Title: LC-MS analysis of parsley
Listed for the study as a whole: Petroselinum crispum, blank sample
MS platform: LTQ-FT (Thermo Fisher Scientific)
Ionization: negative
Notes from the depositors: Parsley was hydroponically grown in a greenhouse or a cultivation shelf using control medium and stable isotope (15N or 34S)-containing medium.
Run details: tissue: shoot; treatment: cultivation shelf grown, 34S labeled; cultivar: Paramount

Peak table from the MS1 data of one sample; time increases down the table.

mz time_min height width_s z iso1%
327.6909 56.42 3.6e4 41 - -
1104.8457 56.42 3.5e4 24 - -
1394.2710 56.42 3.5e4 19 1 124
1116.4421 56.42 3.5e4 26 - -
1116.6693 56.42 3.4e4 15 2 150
163.8454 56.42 3.4e4 32 - -
557.0755 56.42 3.3e4 39 - -
557.1926 56.42 2.9e4 34 - -
557.0643 56.42 2.8e4 35 - -
557.0560 56.42 2.6e4 37 - -
845.0871 56.46 8.4e4 33 - -
483.0757 56.46 8.2e4 39 - -
482.1041 56.46 7.8e4 41 - -
674.4885 56.46 7.3e4 41 - -
560.7611 56.46 7.2e4 39 - -
559.4523 56.46 6.4e4 43 - -
449.9442 56.46 5.4e4 35 - -
325.1552 56.46 5.1e4 30 - -
1125.5843 56.46 4.4e4 30 - -
1115.5169 56.46 4.3e4 30 2 69
1115.5563 56.46 4.0e4 22 2 82
451.0734 56.46 4.0e4 39 - -
1114.8812 56.46 3.8e4 26 - -
1114.4922 56.46 2.3e4 20 3 147
561.6371 56.49 6.9e4 39 - -
517.3471 56.49 5.0e4 39 - -
557.1612 56.49 4.8e4 42 - -
450.7905 56.49 4.8e4 37 - -
480.8145 56.49 4.6e4 39 - -
559.4403 56.49 4.3e4 41 - -
1115.5342 56.49 3.4e4 26 1 77
1114.8959 56.49 3.1e4 28 - -
554.8385 56.49 3.0e4 48 - -
1114.4472 56.49 3.0e4 22 3 123
560.0208 56.49 2.9e4 36 - -
1114.7613 56.49 2.7e4 24 - -
614.1794 56.53 1.1e5 26 - -
349.0932 56.53 9.6e4 37 - -
111.4279 56.53 9.2e4 23 - -
1348.9412 56.53 8.3e4 37 - -
